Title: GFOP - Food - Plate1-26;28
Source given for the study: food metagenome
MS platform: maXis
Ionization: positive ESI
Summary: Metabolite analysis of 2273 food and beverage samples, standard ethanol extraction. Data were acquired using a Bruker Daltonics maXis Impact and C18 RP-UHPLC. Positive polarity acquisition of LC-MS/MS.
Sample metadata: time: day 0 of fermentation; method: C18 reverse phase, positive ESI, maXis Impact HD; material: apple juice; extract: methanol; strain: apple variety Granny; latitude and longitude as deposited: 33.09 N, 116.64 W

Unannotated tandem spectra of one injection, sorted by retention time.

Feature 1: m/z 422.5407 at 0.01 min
415.9741 11
413.9751 12
393.9630 14
167.0236 55
149.0106 91
148.9858 12
131.0009 100
119.0042 12
116.9862 15
112.9907 15
100.9899 14
98.9732 11
58.9591 10

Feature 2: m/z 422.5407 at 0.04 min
331.9527 13
311.9474 13
291.9376 11
287.9499 12
269.9372 11
167.0240 70
149.0121 100
131.0013 70
100.9881 11
98.9764 15

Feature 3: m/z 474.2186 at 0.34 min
268.1034 1
206.0271 1
201.0523 2
200.0439 2
145.0498 3
136.0606 2
134.0448 8
133.1045 8
133.0602 36
132.1015 100
127.0382 4
116.0339 4
88.0380 2
87.0984 3
87.0541 3
86.0953 47
85.0259 1
74.0211 1

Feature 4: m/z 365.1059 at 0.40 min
365.1068 60
265.0742 6
223.0146 7
219.0219 5
205.0592 4
205.0038 3
204.9772 3
204.0569 8
203.0526 100
202.0468 3
201.0497 7
200.0438 24
191.0395 14
189.0709 3
189.0063 6
186.9680 4
185.0435 22
184.0304 10
175.0247 6
173.0269 4
171.0427 4
170.0346 4
164.0336 3
161.0296 8
158.9998 3
158.0585 4
156.0391 5
155.0296 9
152.0214 4
147.0345 3
146.0228 3
145.0495 5
137.0293 4
130.0660 4
127.0382 11
85.0273 6

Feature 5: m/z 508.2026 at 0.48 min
345.1347 1
205.0697 2
200.0438 1
191.0385 1
167.0897 14
166.0865 100
149.0600 7
131.0487 4
127.0412 1
121.0825 7
120.0801 81
103.0523 1

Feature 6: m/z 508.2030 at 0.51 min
345.1312 2
328.1397 1
281.0726 1
205.0676 1
200.0424 3
167.0888 12
166.0866 100
165.0539 1
149.0600 6
131.0493 5
127.0385 1
122.0857 1
121.0835 10
120.0802 90
107.0471 1
103.0531 3

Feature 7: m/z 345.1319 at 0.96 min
345.1308 100
328.1205 5
327.1216 20
303.1274 9
302.1272 43
285.1166 4
284.1144 24
259.1202 30
257.1026 9
242.0917 8
237.0281 6
233.1375 5
232.1106 6
231.0818 6
230.0937 5
219.0193 5
209.0527 4
202.1015 4
194.0683 8
181.0490 5
167.0256 6
152.0638 4
151.0622 15
150.0568 8
149.0137 5
134.0581 5
133.0490 5
132.0434 22

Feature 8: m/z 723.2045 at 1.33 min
622.0226 6
592.1572 9
591.1493 16
573.1299 4
439.1013 32
422.0925 7
421.0923 20
409.0953 5
311.0554 7
303.0929 4
302.0759 16
301.0710 100
299.0586 12
291.0891 14
287.0541 28
284.0623 5
283.0617 41
271.0601 4
259.0616 7
179.0339 8
163.0386 14
140.0405 10
139.0384 94
123.0439 5

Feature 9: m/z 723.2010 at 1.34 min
592.1534 6
591.1484 17
440.1005 5
439.1034 29
433.1006 5
423.0957 5
422.0970 15
421.0926 30
303.0852 8
302.0725 10
301.0712 91
299.0561 12
291.0882 15
289.0589 5
288.0555 5
287.0555 26
284.0632 14
283.0596 44
273.0758 5
271.0611 8
259.0583 5
255.0618 5
179.0334 13
163.0377 11
140.0408 10
139.0383 100
123.0393 6

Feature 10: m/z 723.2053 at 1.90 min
592.1639 8
591.1496 12
497.1306 5
440.1022 6
439.1005 15
425.0773 5
422.0835 6
421.0953 15
366.0522 9
365.0557 20
302.0764 17
301.0720 82
299.0540 7
295.0700 5
291.0917 12
287.0516 9
283.0601 30
179.0333 10
163.0351 12
147.0442 5
139.0382 100

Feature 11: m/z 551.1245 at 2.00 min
447.0813 2
430.0728 3
429.0717 11
423.0816 3
412.0639 2
411.0614 11
405.0674 4
393.0527 3
387.0609 2
379.0556 1
374.0766 2
369.0532 2
367.0703 1
359.0629 1
351.0375 1
341.0535 1
333.0269 1
329.0504 1
323.0432 1
273.0286 6
267.0402 1
255.0176 3
249.0282 3
237.0050 1
231.0171 2
213.0062 2
187.0308 1
185.0148 1
164.0436 11
163.0390 100
145.0278 7
135.0436 5
117.0330 1

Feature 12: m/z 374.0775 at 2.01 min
359.0764 2
351.0378 1
273.0293 8
267.0421 2
255.0159 2
249.0282 3
237.0084 2
231.0155 2
218.9985 1
215.0538 3
213.0105 2
203.0254 2
197.0417 1
189.0072 2
185.0160 2
179.0192 2
170.9969 1
164.0412 11
163.0393 100
161.0137 2
145.0286 11
142.9998 3
136.0475 1
135.0432 13
118.0365 1
117.0333 5
89.0386 2

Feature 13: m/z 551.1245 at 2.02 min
447.0866 2
431.0760 1
430.0756 2
429.0706 14
423.0799 2
412.0635 2
411.0605 12
406.0746 1
405.0703 4
393.0525 4
387.0581 2
374.0783 2
369.0454 1
367.0696 1
367.0354 1
359.0678 1
349.0561 1
341.0559 1
323.0424 1
317.0563 1
274.0374 1
273.0289 6
267.0406 2
255.0187 2
249.0278 4
231.0173 4
213.0064 2
205.0358 1
185.0141 1
164.0419 11
163.0391 100
145.0279 4
135.0436 5
117.0349 2

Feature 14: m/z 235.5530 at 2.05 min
231.0189 5
219.0046 5
213.0061 5
205.0411 5
203.0261 7
189.0079 6
187.0267 6
179.0228 5
164.9859 6
164.0428 9
163.0392 100
161.0122 15
145.0281 27
143.0000 12
135.0439 32
124.9911 16
123.0147 6
117.0335 17
89.0379 9

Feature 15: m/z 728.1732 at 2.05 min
622.0262 1
586.1131 2
585.1152 5
567.1003 2
551.6260 2
551.1284 2
429.0732 4
411.0592 2
405.0721 1
393.0492 1
379.0955 1
378.0894 11
377.0853 100
375.1266 4
375.0823 1
374.0782 9
359.0730 2
356.1042 2
355.1035 8
215.0529 2
164.0433 7
163.0391 68
145.0288 1

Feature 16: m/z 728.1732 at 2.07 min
622.0279 1
586.1166 1
585.1138 6
567.1050 2
551.6284 2
551.1272 3
429.0716 5
411.0623 3
405.0688 2
393.0493 1
379.0875 2
378.0892 12
377.0853 100
375.1275 3
374.0776 9
359.0744 3
356.1061 2
355.1037 8
215.0531 3
185.0220 1
164.0430 8
163.0393 76

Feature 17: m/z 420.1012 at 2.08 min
411.0579 10
405.0712 2
393.0473 2
387.0631 3
369.0507 3
367.0390 2
351.0391 2
345.0542 1
341.0536 3
323.0696 1
317.0547 2
273.0292 13
267.0387 2
255.0187 6
249.0275 5
237.0069 2
231.0185 4
221.0325 1
218.9982 1
213.0078 2
207.0177 1
203.0251 4
189.0092 3
187.0270 3
185.0129 2
170.9971 1
167.0021 1
164.0428 9
163.0392 100
161.0133 3
145.0275 7
142.9991 1
136.0456 2
135.0431 12
131.0010 1
117.0322 3

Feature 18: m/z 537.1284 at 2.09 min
429.0768 6
412.0654 7
411.0624 13
383.0707 6
377.0822 5
273.0284 7
267.0373 7
164.0410 12
163.0397 100
147.0437 16
145.0276 5
135.0443 10

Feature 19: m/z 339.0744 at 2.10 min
291.0368 3
274.0316 3
273.0299 40
267.0330 9
255.0183 12
249.0303 4
237.0294 24
231.0182 7
221.0382 4
219.0163 15
215.0207 10
213.0084 4
211.0377 5
203.0230 6
201.0062 9
197.0126 4
189.0101 8
187.0262 5
185.0127 5
179.0248 10
165.0474 4
164.9850 5
164.0438 10
163.0396 100
161.0134 7
145.0266 16
142.9990 9
135.0431 27
127.0365 5
124.9904 6
117.0337 9
98.9758 4
97.0258 4
85.0262 5

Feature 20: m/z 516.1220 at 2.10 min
447.0821 3
430.0752 2
429.0700 19
412.0620 2
411.0595 11
410.9966 2
406.0827 2
405.0786 3
399.0641 2
394.0548 2
393.0603 4
387.0645 3
375.0547 2
361.0452 2
341.0556 3
333.0440 2
323.0434 2
274.0312 2
273.0286 13
267.0392 2
255.0214 4
249.0286 4
237.0168 3
231.0181 5
221.0249 2
219.0201 2
213.0063 1
187.0313 2
164.0429 9
163.0391 100
159.1138 13
145.0285 5
135.0430 4
127.0377 2
117.0324 2
85.0270 3

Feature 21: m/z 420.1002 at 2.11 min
412.0706 2
411.0614 8
405.0683 3
387.0625 2
377.0862 2
361.0402 2
351.0393 2
343.0395 2
341.0580 2
323.0443 2
317.0587 8
291.0441 2
274.0322 2
273.0295 18
267.0402 3
255.0180 4
250.0544 3
249.0267 5
231.0170 6
213.0108 3
203.0247 3
189.0090 3
187.0315 3
167.0230 2
165.0409 2
164.0439 13
163.0385 100
161.0129 3
145.0278 10
142.9995 4
135.0442 9
133.0605 2
117.0296 2

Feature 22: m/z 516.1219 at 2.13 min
447.0805 1
429.0713 15
412.0633 3
411.0601 12
405.0693 3
393.0537 4
387.0571 2
379.0546 2
349.0601 2
341.0573 5
323.0448 2
273.0296 13
267.0379 3
255.0190 4
254.9905 1
249.0303 4
237.0057 3
231.0181 7
221.0258 2
219.0181 1
213.0081 5
203.0225 2
187.0260 2
185.0148 2
179.0235 1
164.0423 9
163.0387 100
162.9924 2
161.0108 2
160.1143 2
159.1117 10
145.0490 3
145.0279 4
135.0455 6
127.0383 2
85.0273 3

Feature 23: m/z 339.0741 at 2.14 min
333.0526 5
323.0475 5
291.0392 6
287.0501 4
275.0361 4
273.0299 52
267.0415 9
255.0190 22
249.0298 7
237.0311 23
237.0050 13
231.0168 10
221.0351 5
219.0171 13
218.9939 4
215.0252 14
203.0238 10
201.0045 6
189.0058 10
187.0335 4
185.0109 5
170.9983 5
164.0429 15
163.0385 100
161.0126 7
149.0127 7
145.0288 16
143.0027 7
135.0444 27
130.9993 6
124.9899 6
117.0322 10
105.0348 4
98.9746 6
89.0365 5
85.0266 4

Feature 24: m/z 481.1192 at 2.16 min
429.0708 22
411.0618 18
399.0621 15
393.0618 11
375.0604 10
371.0626 10
367.0335 3
365.0537 4
349.0606 4
342.0587 3
341.0560 20
323.0475 5
315.0418 4
311.0442 3
287.0597 3
273.0289 32
267.0403 7
255.0197 16
249.0302 18
237.0294 14
231.0174 11
219.0184 11
213.0100 4
203.0192 7
185.0130 4
169.0158 4
164.0416 8
163.0399 100
145.0484 6
145.0301 4
143.0006 7
135.0434 7
127.0383 8
109.0271 5
97.0258 9
85.0266 8

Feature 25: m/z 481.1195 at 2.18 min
430.0728 7
429.0701 26
411.0605 25
399.0643 19
393.0712 15
389.0766 8
383.0611 7
375.0516 10
372.0645 6
371.0653 14
365.0500 6
341.0577 23
323.0472 11
307.0818 5
291.0382 6
278.0588 5
273.0309 36
255.0188 13
238.0364 5
237.0293 28
231.0173 11
219.0177 22
213.0061 5
203.0236 6
201.0052 6
187.0287 6
169.0169 6
164.0428 9
163.0387 100
161.0135 6
145.0467 15
145.0292 11
135.0435 9
127.0389 10
97.0294 11
85.0265 13

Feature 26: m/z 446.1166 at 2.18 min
359.0707 8
343.0558 5
342.0579 9
341.0551 100
324.0449 5
323.0451 31
305.0381 4
293.0347 7
281.0331 4
275.0255 13
263.0238 4
257.0338 7
255.0367 11
239.0271 14
238.0344 8
237.0288 54
220.0208 4
219.0164 34
215.0235 14
201.0086 19
197.0137 10
189.0130 4
179.0018 4
163.0595 7
161.0114 8
159.1131 9
158.9975 5
145.0498 37
143.0008 9
127.0391 24
110.9743 5
109.0268 10
98.9751 9
97.0270 16
86.0305 5
85.0269 35

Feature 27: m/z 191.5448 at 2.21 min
168.9947 4
158.9976 4
150.9845 5
135.0442 12
134.9726 3
116.9836 4
116.9630 5
105.0327 7
98.9747 14
91.0529 100
90.9473 3

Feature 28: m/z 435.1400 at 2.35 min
433.1701 4
317.0836 5
309.0614 4
305.0927 4
304.0901 15
303.0871 98
285.0790 7
207.0700 5
193.0526 9
181.0503 18
173.0584 6
165.0531 13
152.0431 7
151.0396 100
147.0428 14
139.0390 11
133.0643 8
123.0424 6

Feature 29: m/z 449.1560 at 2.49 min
319.1108 2
318.1071 12
317.1028 53
303.0837 1
299.0933 2
207.0659 7
195.0645 3
179.0692 1
177.0547 3
166.0572 7
165.0545 100
161.0578 1
153.0534 6
147.0443 9
123.0436 13

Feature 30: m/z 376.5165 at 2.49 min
287.0432 5
237.0281 10
219.0182 5
196.0682 5
195.0663 18
185.0436 9
178.0565 10
177.0545 100
149.0119 5
145.0280 36
